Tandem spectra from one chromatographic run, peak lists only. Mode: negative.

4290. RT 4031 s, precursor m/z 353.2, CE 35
337.3 -> I=12
336.6 -> I=5
335.3 -> I=100
317.2 -> I=8
309.2 -> I=7
307.0 -> I=4
259.3 -> I=4

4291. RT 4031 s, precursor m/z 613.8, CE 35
596.3 -> I=21
595.4 -> I=100
590.3 -> I=5
573.4 -> I=4
568.0 -> I=48
567.0 -> I=30
560.5 -> I=9
550.5 -> I=4
542.2 -> I=11
537.5 -> I=6
528.6 -> I=9
523.5 -> I=5
521.9 -> I=10
520.3 -> I=7
508.5 -> I=11
470.4 -> I=19
459.4 -> I=6
427.1 -> I=4
414.3 -> I=9
410.1 -> I=12
403.2 -> I=21
379.0 -> I=4
373.9 -> I=11
357.4 -> I=5
348.3 -> I=15
345.0 -> I=6
294.1 -> I=4

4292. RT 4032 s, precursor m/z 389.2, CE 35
372.3 -> I=5
371.3 -> I=100
361.1 -> I=11
357.2 -> I=4
354.7 -> I=3
353.5 -> I=8
345.3 -> I=15
343.1 -> I=26
339.4 -> I=4
327.3 -> I=4
304.9 -> I=10
301.3 -> I=3
293.3 -> I=5
275.3 -> I=9
274.2 -> I=5
261.2 -> I=4
215.2 -> I=4

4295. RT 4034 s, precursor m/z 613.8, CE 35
595.0 -> I=66
593.3 -> I=35
588.7 -> I=41
576.3 -> I=34
569.9 -> I=24
569.1 -> I=100
567.9 -> I=89
566.4 -> I=10
565.6 -> I=17
559.7 -> I=59
555.5 -> I=62
551.5 -> I=24
545.0 -> I=9
543.9 -> I=9
539.1 -> I=15
519.0 -> I=26
513.4 -> I=12
505.0 -> I=40
481.2 -> I=10
456.5 -> I=34
424.2 -> I=12
291.4 -> I=9
284.9 -> I=30
280.2 -> I=16
273.1 -> I=9
272.2 -> I=10
249.1 -> I=13
181.2 -> I=17

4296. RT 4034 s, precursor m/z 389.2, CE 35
372.8 -> I=5
372.1 -> I=18
371.2 -> I=100
370.1 -> I=5
361.5 -> I=6
360.8 -> I=10
358.6 -> I=5
357.0 -> I=5
353.2 -> I=17
351.2 -> I=4
346.3 -> I=4
345.4 -> I=9
343.2 -> I=28
331.0 -> I=10
327.4 -> I=4
294.0 -> I=9
292.8 -> I=5
281.1 -> I=4
275.4 -> I=5
261.4 -> I=4
259.8 -> I=5
257.0 -> I=4
253.1 -> I=4
241.1 -> I=7
233.3 -> I=4
227.2 -> I=5
205.2 -> I=8
190.9 -> I=4

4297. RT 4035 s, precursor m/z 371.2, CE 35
355.3 -> I=5
353.3 -> I=100
341.5 -> I=4
335.3 -> I=10
327.3 -> I=4
325.2 -> I=9

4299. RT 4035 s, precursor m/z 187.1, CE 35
171.0 -> I=10
168.9 -> I=22
155.8 -> I=5
142.9 -> I=43
141.1 -> I=5
125.2 -> I=36
118.8 -> I=5
99.1 -> I=7
86.8 -> I=6
58.9 -> I=100

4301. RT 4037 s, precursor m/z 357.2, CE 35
341.3 -> I=14
339.3 -> I=100
323.1 -> I=7
313.4 -> I=5
311.2 -> I=6

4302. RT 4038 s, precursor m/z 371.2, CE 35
353.4 -> I=100
335.3 -> I=4
330.3 -> I=3
327.3 -> I=7
325.1 -> I=9
297.3 -> I=4

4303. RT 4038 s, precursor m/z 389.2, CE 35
372.3 -> I=4
371.2 -> I=100
357.3 -> I=4
355.3 -> I=13
353.1 -> I=11
347.3 -> I=3
345.4 -> I=10
343.2 -> I=11
329.2 -> I=4
326.3 -> I=5
321.2 -> I=11
316.9 -> I=9
315.3 -> I=4
299.0 -> I=5
294.0 -> I=4
292.9 -> I=12
271.0 -> I=8
261.3 -> I=18
255.3 -> I=3
241.3 -> I=4
232.9 -> I=7
231.4 -> I=5
229.1 -> I=4
201.1 -> I=4
187.3 -> I=3
185.2 -> I=7
159.1 -> I=4
157.1 -> I=3

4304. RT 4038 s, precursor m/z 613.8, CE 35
610.9 -> I=51
595.2 -> I=71
592.1 -> I=100
578.0 -> I=55
577.4 -> I=81
566.8 -> I=86
555.0 -> I=15
551.8 -> I=53
550.5 -> I=25
545.3 -> I=22
543.0 -> I=49
530.4 -> I=30
527.2 -> I=12
523.3 -> I=29
517.4 -> I=43
507.5 -> I=27
484.7 -> I=28
479.4 -> I=35
477.3 -> I=14
435.1 -> I=26
427.1 -> I=16
425.7 -> I=14
374.3 -> I=27
326.2 -> I=20
311.1 -> I=20
288.1 -> I=22
262.9 -> I=16
236.9 -> I=18

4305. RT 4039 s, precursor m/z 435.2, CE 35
418.3 -> I=10
417.2 -> I=100
400.2 -> I=24
399.4 -> I=52
393.3 -> I=26
392.4 -> I=12
391.7 -> I=9
389.1 -> I=38
377.2 -> I=41
375.1 -> I=30
371.3 -> I=18
366.9 -> I=24
353.5 -> I=53
347.0 -> I=12
339.2 -> I=14
335.4 -> I=15
329.8 -> I=7
321.6 -> I=37
305.1 -> I=32
300.9 -> I=5
290.1 -> I=22
282.9 -> I=21
219.2 -> I=14
190.9 -> I=33
165.2 -> I=9

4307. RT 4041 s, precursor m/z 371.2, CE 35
355.4 -> I=10
353.3 -> I=100
335.3 -> I=10
327.4 -> I=5
325.4 -> I=7
259.3 -> I=5
229.3 -> I=3

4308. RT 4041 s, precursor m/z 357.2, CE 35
341.3 -> I=13
339.2 -> I=100
323.3 -> I=5
313.2 -> I=8
311.1 -> I=10
299.3 -> I=5
295.2 -> I=4
285.3 -> I=4
269.2 -> I=3
257.2 -> I=4

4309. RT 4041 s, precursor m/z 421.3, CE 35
406.1 -> I=26
404.2 -> I=23
403.2 -> I=100
385.2 -> I=33
384.1 -> I=19
383.3 -> I=16
377.9 -> I=42
377.0 -> I=61
375.5 -> I=14
367.2 -> I=13
366.1 -> I=29
363.3 -> I=14
359.6 -> I=29
357.3 -> I=55
355.1 -> I=27
353.4 -> I=41
345.8 -> I=11
339.4 -> I=12
333.1 -> I=16
331.4 -> I=11
325.3 -> I=66
321.4 -> I=65
281.1 -> I=29
270.0 -> I=10
265.9 -> I=19
262.9 -> I=42
197.3 -> I=13
187.0 -> I=11

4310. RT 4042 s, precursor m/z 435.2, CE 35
431.1 -> I=11
419.8 -> I=7
419.2 -> I=42
418.5 -> I=10
417.6 -> I=42
416.9 -> I=100
407.9 -> I=25
400.0 -> I=28
397.5 -> I=9
391.9 -> I=9
391.3 -> I=10
390.7 -> I=13
389.3 -> I=76
374.5 -> I=15
371.3 -> I=18
367.0 -> I=23
358.8 -> I=7
353.2 -> I=32
341.6 -> I=7
339.2 -> I=47
335.3 -> I=79
305.1 -> I=6
291.0 -> I=7
287.2 -> I=9
283.6 -> I=7
253.2 -> I=7
235.8 -> I=13
171.2 -> I=7

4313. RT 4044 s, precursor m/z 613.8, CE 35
613.7 -> I=20
596.6 -> I=12
595.9 -> I=32
581.7 -> I=65
578.0 -> I=17
577.1 -> I=45
575.4 -> I=77
569.5 -> I=9
568.3 -> I=18
567.2 -> I=100
555.5 -> I=16
541.0 -> I=25
530.0 -> I=7
528.2 -> I=39
523.5 -> I=9
517.1 -> I=23
513.2 -> I=37
506.5 -> I=17
503.5 -> I=28
497.2 -> I=22
486.0 -> I=13
482.0 -> I=14
457.8 -> I=11
427.8 -> I=13
413.1 -> I=8
321.3 -> I=24
287.2 -> I=40
190.9 -> I=8

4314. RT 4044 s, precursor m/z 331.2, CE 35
313.4 -> I=100
295.2 -> I=22
234.9 -> I=10

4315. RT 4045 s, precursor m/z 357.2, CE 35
341.3 -> I=11
339.4 -> I=100
338.7 -> I=9
323.4 -> I=5
311.1 -> I=6
285.2 -> I=5
245.4 -> I=4
243.2 -> I=9
229.1 -> I=4
185.0 -> I=3

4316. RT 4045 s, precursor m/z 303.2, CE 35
285.2 -> I=100

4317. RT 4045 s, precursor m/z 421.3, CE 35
405.0 -> I=39
403.1 -> I=76
401.2 -> I=17
393.0 -> I=20
386.1 -> I=22
377.3 -> I=52
375.0 -> I=100
365.3 -> I=17
363.2 -> I=19
359.3 -> I=16
357.4 -> I=92
353.1 -> I=41
341.2 -> I=27
339.7 -> I=8
335.5 -> I=17
326.4 -> I=15
325.2 -> I=9
280.2 -> I=17
278.8 -> I=14
276.2 -> I=7
271.3 -> I=10
259.3 -> I=9
257.5 -> I=47
248.1 -> I=20
226.9 -> I=11
219.7 -> I=12
183.8 -> I=45
159.1 -> I=13

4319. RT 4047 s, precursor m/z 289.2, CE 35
271.3 -> I=100

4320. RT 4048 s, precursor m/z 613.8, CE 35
596.1 -> I=53
595.4 -> I=8
592.3 -> I=18
589.8 -> I=13
584.2 -> I=9
582.2 -> I=19
580.2 -> I=7
578.2 -> I=10
577.2 -> I=25
570.4 -> I=18
569.4 -> I=40
567.9 -> I=14
567.0 -> I=100
561.3 -> I=21
549.5 -> I=26
547.9 -> I=20
546.2 -> I=10
545.4 -> I=22
541.1 -> I=7
493.9 -> I=7
490.2 -> I=11
440.2 -> I=27
419.2 -> I=12
401.6 -> I=7
400.4 -> I=11
355.3 -> I=44
333.0 -> I=9
269.2 -> I=19

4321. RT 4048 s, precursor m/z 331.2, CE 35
313.3 -> I=100
295.3 -> I=17
287.3 -> I=4
234.9 -> I=9

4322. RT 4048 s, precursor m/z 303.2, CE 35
287.3 -> I=4
285.3 -> I=100
259.1 -> I=4

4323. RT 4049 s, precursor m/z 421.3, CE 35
406.0 -> I=18
403.2 -> I=64
387.6 -> I=7
385.4 -> I=44
383.9 -> I=10
378.1 -> I=17
377.1 -> I=43
376.1 -> I=13
375.1 -> I=100
367.0 -> I=6
365.9 -> I=8
361.2 -> I=4
357.3 -> I=46
353.1 -> I=4
349.9 -> I=32
343.2 -> I=20
341.3 -> I=5
339.3 -> I=48
336.4 -> I=4
325.7 -> I=10
325.1 -> I=28
319.3 -> I=5
311.1 -> I=5
308.1 -> I=6
266.6 -> I=7
239.3 -> I=7
173.4 -> I=10
133.0 -> I=6

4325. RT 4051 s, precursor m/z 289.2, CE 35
273.2 -> I=4
271.2 -> I=100

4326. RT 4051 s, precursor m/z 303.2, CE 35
285.3 -> I=100
259.1 -> I=3

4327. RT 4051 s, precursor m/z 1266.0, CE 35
1247.3 -> I=7
1242.3 -> I=12
1105.8 -> I=100
1006.1 -> I=14

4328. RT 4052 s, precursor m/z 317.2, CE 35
299.3 -> I=100
271.0 -> I=4

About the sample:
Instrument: LTQ-FT (Thermo Fisher Scientific)
Sample: blank or medium control
Title: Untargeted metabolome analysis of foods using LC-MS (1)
